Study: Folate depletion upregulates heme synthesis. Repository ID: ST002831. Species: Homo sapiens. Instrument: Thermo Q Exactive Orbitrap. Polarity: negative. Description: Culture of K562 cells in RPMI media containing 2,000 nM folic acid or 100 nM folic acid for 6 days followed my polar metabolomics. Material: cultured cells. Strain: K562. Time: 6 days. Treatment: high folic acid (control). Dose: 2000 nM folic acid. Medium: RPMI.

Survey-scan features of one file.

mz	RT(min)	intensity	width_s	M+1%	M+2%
362.920	12.11	1.1e5	10	-	-
241.012	12.11	1.1e5	15	-	-
231.014	12.11	9.7e4	12	-	-
191.008	12.11	8.5e4	17	-	-
335.043	12.13	8.7e4	14	-	-
174.041	12.15	8.3e5	15	10	-
87.009	12.15	2.7e5	22	-	-
191.029	12.15	2.0e5	20	-	-
212.989	12.15	1.6e5	13	-	-
147.030	12.15	1.4e5	20	-	-
198.004	12.15	1.2e5	20	-	-
338.967	12.15	1.2e5	15	-	-
700.971	12.15	1.1e5	15	-	-
338.972	12.15	8.8e4	9	-	-
293.997	12.22	2.5e5	19	9	-
217.016	12.22	1.3e5	15	-	-
279.053	12.22	1.2e5	12	-	-
343.009	12.22	8.1e4	13	-	-
342.047	12.25	6.3e5	14	19	-
503.945	12.25	2.8e5	15	41	-
220.179	12.25	1.1e5	18	-	-
287.041	12.25	8.7e4	37	16	-
402.011	12.27	3.9e5	14	9	-
537.934	12.27	2.6e5	14	8	-
462.066	12.27	1.1e5	12	-	-
251.469	12.29	5.6e5	16	20	-
372.971	12.29	2.4e5	17	15	6
205.035	12.29	8.7e4	15	-	-
368.999	12.31	7.4e5	17	9	4
354.061	12.33	6.5e5	11	14	4
604.070	12.33	2.8e5	13	19	-
272.041	12.33	2.2e5	13	12	-
259.009	12.33	2.0e5	13	-	-
230.529	12.33	1.4e5	10	-	-
503.960	12.33	1.4e5	13	11	-
453.089	12.36	1.1e5	10	21	-
376.042	12.36	9.9e4	35	-	-
541.905	12.36	9.3e4	17	-	-
248.041	12.36	9.0e4	16	-	-
322.041	12.36	8.3e4	26	-	-
304.078	12.40	1.6e5	12	-	-
357.046	12.40	1.3e5	17	-	-
401.036	12.40	1.0e5	19	-	-
274.020	12.40	1.0e5	12	-	-
413.036	12.40	9.7e4	16	23	-
292.031	12.40	9.6e4	16	-	-
233.030	12.40	8.4e4	14	-	-
328.031	12.44	1.7e5	16	17	-
96.969	12.51	3.4e5	9	-	-
157.007	12.51	1.1e5	15	-	-
157.020	12.51	8.2e4	22	-	-
142.998	12.55	1.5e5	20	-	-
399.010	12.55	1.4e5	16	-	-
422.088	12.57	3.9e5	13	17	5
117.019	12.62	1.7e5	18	-	-
315.025	12.62	1.1e5	20	-	-
136.040	12.62	9.6e4	18	-	-
216.999	12.66	8.2e4	20	-	-
185.045	12.69	1.5e5	15	-	-
197.987	12.73	1.5e5	18	-	-
223.024	12.76	1.8e5	16	-	-
338.049	12.76	1.5e5	13	-	-
131.083	12.76	1.0e5	13	-	-
318.047	12.76	9.9e4	16	13	-
304.061	12.80	2.2e5	12	14	6
214.987	12.84	9.1e4	15	-	-
96.969	12.87	2.2e5	26	-	-
303.036	12.87	2.0e5	9	9	-
337.041	12.87	1.5e5	16	-	-
340.031	12.87	1.4e5	12	12	-
370.021	12.87	1.3e5	13	-	-
403.052	12.89	5.1e5	14	16	-
291.036	12.89	8.7e4	20	-	-
90.971	12.91	8.3e5	33	-	-
290.052	12.91	2.6e5	20	13	-
271.472	12.91	2.1e5	15	-	-
386.036	12.91	1.5e5	25	-	-
402.995	12.91	1.4e5	14	-	-
307.031	12.91	1.1e5	13	11	-
371.026	12.91	8.8e4	13	-	-
616.976	12.91	8.6e4	12	-	-
297.025	12.91	8.2e4	12	16	-
601.009	12.93	1.9e5	13	-	-
523.987	12.93	1.1e5	14	15	-
258.025	12.93	1.1e5	10	-	-
133.014	12.95	5.4e5	11	-	-
330.047	12.95	1.1e5	15	-	-
559.931	12.97	4.0e5	17	15	3
442.017	12.97	2.5e5	16	15	-
320.026	12.97	1.3e5	14	17	-
543.949	12.98	4.7e5	19	23	17
350.037	12.98	4.5e5	11	14	4
231.014	12.98	2.6e5	31	-	-
304.031	12.98	1.8e5	14	11	-
177.004	12.98	1.6e5	13	-	-
201.004	12.98	1.6e5	24	-	-
204.015	12.98	1.6e5	13	-	-
147.030	12.98	1.3e5	15	-	-
287.041	12.98	1.2e5	15	12	-
115.004	12.98	8.8e4	17	-	-
581.913	13.02	1.6e5	20	17	-
225.004	13.04	8.4e4	40	-	-
114.019	13.06	2.2e5	9	-	-
492.093	13.06	1.1e5	16	26	-
453.066	13.11	3.9e5	12	15	-
226.029	13.11	2.3e5	12	18	-
240.871	13.13	1.0e5	14	-	-
237.871	13.13	8.2e4	10	-	-
240.015	13.15	1.6e5	13	-	-
159.030	13.24	1.7e5	15	-	-
301.020	13.24	8.2e4	17	-	-
277.056	13.26	1.1e5	15	15	-
132.030	13.28	8.0e4	15	-	-
293.015	13.35	1.3e5	21	10	-
153.067	13.38	3.7e5	37	-	-
328.031	13.42	4.3e5	15	12	2
332.026	13.42	1.4e5	33	15	-
161.009	13.46	2.8e5	15	-	-
187.025	13.49	2.9e5	11	-	-
239.019	13.49	8.8e4	15	-	-
342.044	13.53	5.1e5	12	11	3
216.051	13.53	2.4e5	13	10	-
111.009	13.53	1.7e5	17	-	-
110.024	13.53	1.4e5	9	-	-
127.004	13.53	9.9e4	15	-	-
284.041	13.53	9.7e4	8	-	-
217.035	13.53	8.9e4	13	-	-
262.020	13.53	8.8e4	12	-	-
173.009	13.53	8.6e4	15	-	-
401.973	13.53	8.6e4	15	-	-
364.026	13.55	1.5e5	14	10	-
424.036	13.55	1.2e5	9	10	-
358.009	13.57	1.7e5	12	15	-
159.527	13.57	1.6e5	11	14	-
379.991	13.57	1.6e5	12	15	-
323.025	13.57	1.3e5	13	12	-
211.025	13.57	1.3e5	68	-	-
406.902	13.62	1.4e5	21	20	14
240.015	13.66	9.5e4	12	-	-
227.020	13.67	2.0e5	15	11	-
140.983	13.71	1.6e5	13	-	-
381.058	13.73	1.8e5	21	18	-
315.047	13.97	3.8e5	14	13	-
174.955	13.97	8.6e4	223	-	-
90.971	14.00	6.7e5	13	-	-
145.098	14.00	6.6e5	22	-	-
197.009	14.04	3.2e5	31	11	-
125.024	14.04	1.6e5	28	-	-
188.939	14.15	1.1e5	85	-	-
273.025	14.19	1.7e5	18	-	-
256.890	14.19	1.4e5	54	-	-
222.915	14.26	2.6e5	83	-	-
262.907	14.26	1.0e5	45	-	-
194.906	14.29	1.8e5	37	-	-
90.971	14.33	7.0e5	22	-	-
131.082	14.33	2.9e5	7	-	-
155.035	14.33	2.2e5	24	8	-
137.024	14.33	1.7e5	15	-	-
225.004	14.35	8.2e4	27	-	-
331.067	14.39	1.8e5	22	-	-
181.014	14.40	2.1e5	44	-	-
223.025	14.48	3.1e5	129	14	-
237.124	14.48	2.1e5	265	-	-
164.056	14.51	1.9e5	30	-	-
174.102	14.51	1.5e5	24	-	-
301.050	14.51	8.3e4	34	-	-
369.198	14.55	6.7e5	16	13	-
195.086	14.55	6.2e5	26	-	-
229.062	14.55	3.2e5	26	-	-
156.078	14.55	2.9e5	17	8	-
290.052	14.55	2.4e5	28	-	-
295.034	14.55	1.9e5	30	7	-
294.179	14.55	9.5e4	51	11	-
521.327	14.57	1.5e5	13	20	-
178.060	14.58	2.2e5	28	-	-
385.163	14.58	1.3e5	17	-	-
203.020	14.58	1.2e5	30	-	-
391.180	14.58	1.1e5	20	-	-
347.216	14.60	2.0e5	15	14	-
183.113	14.62	2.1e5	22	-	-
235.121	14.62	1.2e5	49	-	-
407.145	14.62	1.2e5	21	-	-
293.176	14.66	4.4e5	252	-	-
91.022	14.66	2.1e5	216	-	-
235.079	14.66	1.3e5	30	13	-
154.947	14.69	5.1e5	208	-	-
143.108	14.69	2.5e5	74	-	-
90.971	14.73	6.6e5	13	-	-
335.026	14.73	1.1e5	34	10	-
400.998	14.73	8.3e4	35	-	-
89.024	14.84	1.4e5	151	-	-
173.957	14.88	1.3e5	168	-	-
90.971	14.95	6.7e5	13	-	-
232.924	14.95	2.2e5	141	-	-
116.928	14.98	1.1e5	103	-	-
90.971	15.13	6.6e5	11	-	-
143.108	15.13	2.7e5	101	-	-
254.981	15.20	7.9e4	13	-	-
256.890	15.35	1.6e5	207	-	-
135.030	15.39	5.8e5	13	-	-
90.971	15.46	6.5e5	11	-	-
121.029	15.75	1.6e5	238	-	-
296.883	15.90	8.0e4	226	-	-
190.919	16.08	1.1e5	203	-	-
94.993	16.11	2.5e5	53	-	-
90.971	16.33	6.3e5	22	-	-
90.971	16.44	6.0e5	18	-	-
156.960	16.55	1.3e5	18	-	-
94.993	16.63	3.3e5	24	-	-
135.030	16.70	5.2e5	13	-	-
90.971	16.81	5.9e5	13	-	-
156.943	16.81	4.0e5	197	-	-
143.108	16.95	2.6e5	50	-	-
135.030	17.17	4.9e5	26	-	-
94.993	17.25	3.3e5	33	-	-
90.971	17.28	6.2e5	15	-	-
250.947	17.28	1.7e5	167	-	-
135.030	17.43	4.6e5	26	-	-
90.971	17.46	6.0e5	15	-	-
154.960	17.46	9.8e4	184	-	-
328.925	17.50	1.8e5	181	21	-
254.919	17.50	1.1e5	149	-	-
94.993	17.54	3.5e5	18	-	-
172.970	17.65	1.3e5	158	-	-
94.993	17.86	3.7e5	33	-	-
90.971	18.08	5.5e5	9	-	-
91.022	18.08	2.2e5	63	-	-
89.024	18.08	1.5e5	98	-	-
156.908	18.27	1.2e5	39	-	-
100.986	18.30	2.2e5	238	-	-
90.971	18.45	5.1e5	11	-	-
100.986	18.52	3.6e5	13	-	-
94.993	18.56	4.3e5	28	-	-
288.886	18.59	1.2e5	41	-	-
394.851	18.63	2.1e5	9	-	-
500.815	18.65	1.1e5	10	-	-
143.108	18.67	2.4e5	187	-	-
417.855	18.67	1.6e5	8	-	-
556.807	18.67	1.2e5	8	-	-
523.819	18.69	1.1e5	10	-	-
682.770	18.69	8.4e4	32	-	-
576.802	18.70	1.0e5	8	-	-
503.823	18.70	1.0e5	8	-	-
715.755	18.70	9.6e4	9	-	-
735.752	18.70	8.1e4	13	-	-
134.985	18.78	9.2e4	15	-	-
122.962	18.81	1.6e5	11	-	-
328.879	18.85	2.5e5	40	-	-
82.975	18.88	4.7e5	9	-	-
434.843	18.88	1.7e5	34	-	-
288.887	18.88	1.3e5	38	-	-
188.930	18.92	5.5e5	13	-	-
417.855	18.92	2.5e5	9	-	-
313.917	18.92	1.8e5	21	-	-
100.001	18.92	1.5e5	21	-	-
478.857	18.92	1.4e5	28	-	-
168.961	18.92	1.3e5	17	-	-
129.092	18.92	8.7e4	41	-	-
332.900	18.92	8.1e4	6	-	-
123.971	18.96	5.4e5	28	-	-
873.382	18.96	4.8e5	21	-	-
580.313	18.96	3.9e5	16	-	-
825.229	18.96	3.5e5	15	-	-
122.971	18.96	2.3e5	17	-	-
966.016	18.96	1.8e5	26	-	-
979.346	18.96	1.7e5	6	-	-
470.837	18.96	1.5e5	6	-	-
662.772	18.96	1.4e5	6	-	-
315.401	18.96	1.4e5	5	-	-
335.397	18.96	1.0e5	6	-	-
73.727	18.96	9.3e4	19	-	-
122.931	18.96	9.1e4	19	-	-
482.870	18.96	8.3e4	17	-	-
454.351	18.97	2.3e5	12	42	-
277.924	18.99	7.9e5	13	-	-
719.265	18.99	6.0e5	13	79	-
754.086	18.99	5.6e5	17	-	-
970.686	18.99	5.6e5	17	-	-
838.061	18.99	4.9e5	17	-	-
739.261	18.99	4.9e5	15	61	-
171.960	18.99	4.8e5	28	-	-
633.296	18.99	4.8e5	15	86	-
343.897	18.99	4.6e5	9	-	-
732.094	18.99	4.5e5	17	-	-
767.417	18.99	4.5e5	17	-	-
983.676	18.99	4.0e5	21	-	-
860.051	18.99	3.8e5	26	-	-
124.972	18.99	3.7e5	30	-	-
772.248	18.99	3.7e5	17	-	-
344.877	18.99	3.3e5	20	-	-
895.371	18.99	3.1e5	32	-	-
548.828	18.99	2.8e5	18	-	-
696.773	18.99	2.8e5	14	-	-
878.213	18.99	2.2e5	17	-	-
397.860	18.99	2.2e5	25	-	-
124.001	18.99	2.1e5	26	-	-
310.935	18.99	2.1e5	13	-	-
306.921	18.99	1.8e5	9	-	-
347.908	18.99	1.6e5	11	-	-
79.865	18.99	1.5e5	19	-	-
767.752	18.99	1.5e5	11	-	-
79.864	18.99	1.3e5	21	-	-
349.390	18.99	1.2e5	11	-	-
362.891	18.99	1.2e5	23	-	-
73.978	18.99	1.1e5	17	-	-
314.918	18.99	1.0e5	13	-	-
505.834	18.99	1.0e5	11	-	-
76.199	18.99	9.7e4	15	-	-
103.411	18.99	9.4e4	21	-	-
82.087	18.99	9.4e4	13	-	-
692.784	18.99	8.4e4	16	-	-
449.861	19.01	1.3e5	13	-	-
489.853	19.01	1.1e5	12	-	-
908.708	19.03	7.1e5	19	-	-
802.738	19.03	6.6e5	21	-	-
864.722	19.03	6.5e5	17	-	-
666.281	19.03	6.5e5	14	62	-
758.758	19.03	6.3e5	17	-	-
484.850	19.03	6.2e5	21	-	-
613.300	19.03	5.7e5	16	5	-
686.280	19.03	5.5e5	15	64	-
188.931	19.03	5.5e5	19	-	-
82.975	19.03	4.9e5	9	-	-
950.690	19.03	4.9e5	17	-	-
789.407	19.03	4.8e5	21	-	-
792.245	19.03	3.8e5	17	87	-
389.877	19.03	3.6e5	14	-	-
845.228	19.03	3.5e5	17	55	-
202.952	19.03	3.3e5	21	-	-
400.840	19.03	3.3e5	19	-	-
683.442	19.03	3.3e5	17	-	-
364.873	19.03	2.8e5	24	-	-
204.971	19.03	2.7e5	26	-	-
400.846	19.03	2.3e5	11	-	-
91.639	19.03	2.2e5	19	-	-
754.421	19.03	2.1e5	9	-	-
294.890	19.03	2.1e5	24	-	-
523.820	19.03	1.9e5	5	-	-
91.637	19.03	1.9e5	17	-	-
334.880	19.03	1.6e5	13	-	-
683.777	19.03	1.4e5	10	-	-
376.907	19.03	1.4e5	21	-	-
468.855	19.03	1.3e5	6	-	-
576.802	19.03	1.2e5	12	-	-
103.413	19.03	1.1e5	21	-	-
294.925	19.03	1.1e5	9	-	-
333.898	19.03	1.1e5	18	-	-
416.899	19.03	1.0e5	17	-	-
70.312	19.03	9.5e4	13	-	-
82.086	19.03	8.9e4	15	-	-
402.884	19.03	8.8e4	15	-	-
100.219	19.03	8.7e4	24	-	-
412.885	19.03	8.0e4	11	-	-
295.405	19.05	4.3e5	19	-	-
256.926	19.05	1.9e5	19	-	-
296.919	19.05	1.2e5	16	-	-
547.827	19.06	5.0e5	19	-	-
508.836	19.06	4.3e5	13	-	-
560.317	19.06	4.2e5	17	74	-
188.932	19.06	4.2e5	17	-	-
228.922	19.06	3.8e5	24	-	-
294.886	19.06	3.6e5	23	-	-
237.932	19.06	3.3e5	15	-	-
122.963	19.06	3.2e5	15	-	-
246.942	19.06	2.9e5	23	-	-
334.875	19.06	2.6e5	20	-	-
480.852	19.06	2.5e5	20	-	-
270.942	19.06	2.4e5	17	-	-
188.951	19.06	2.1e5	11	-	-
898.209	19.06	2.0e5	17	-	-
190.955	19.06	1.9e5	24	-	-
803.072	19.06	1.9e5	24	-	-
450.841	19.06	1.9e5	13	-	-
228.947	19.06	1.9e5	16	-	-
347.863	19.06	1.4e5	17	-	-
189.008	19.06	1.3e5	13	-	-
860.720	19.06	1.2e5	9	-	-
648.119	19.06	1.2e5	16	-	-
527.329	19.06	1.1e5	13	-	-
378.886	19.06	1.0e5	12	-	-
228.913	19.06	9.0e4	13	-	-
311.891	19.08	2.0e5	27	-	-
386.880	19.08	1.4e5	12	-	-
266.929	19.10	2.3e5	39	-	-
556.807	19.10	1.2e5	19	-	-
229.025	19.10	1.1e5	18	-	-
123.004	19.10	1.0e5	21	-	-
419.866	19.10	8.9e4	19	-	-
257.922	19.10	8.8e4	16	-	-
70.313	19.10	8.5e4	11	-	-
80.012	19.13	5.6e5	34	-	-
291.895	19.13	2.8e5	13	-	-
944.025	19.13	2.3e5	24	-	-
262.907	19.13	2.2e5	74	-	-
825.063	19.13	1.7e5	13	-	-
438.865	19.13	1.3e5	28	-	-
208.954	19.13	9.4e4	11	-	-
439.863	19.15	8.4e4	16	-	-
200.957	19.17	2.0e5	47	-	-
372.894	19.17	1.5e5	35	-	-
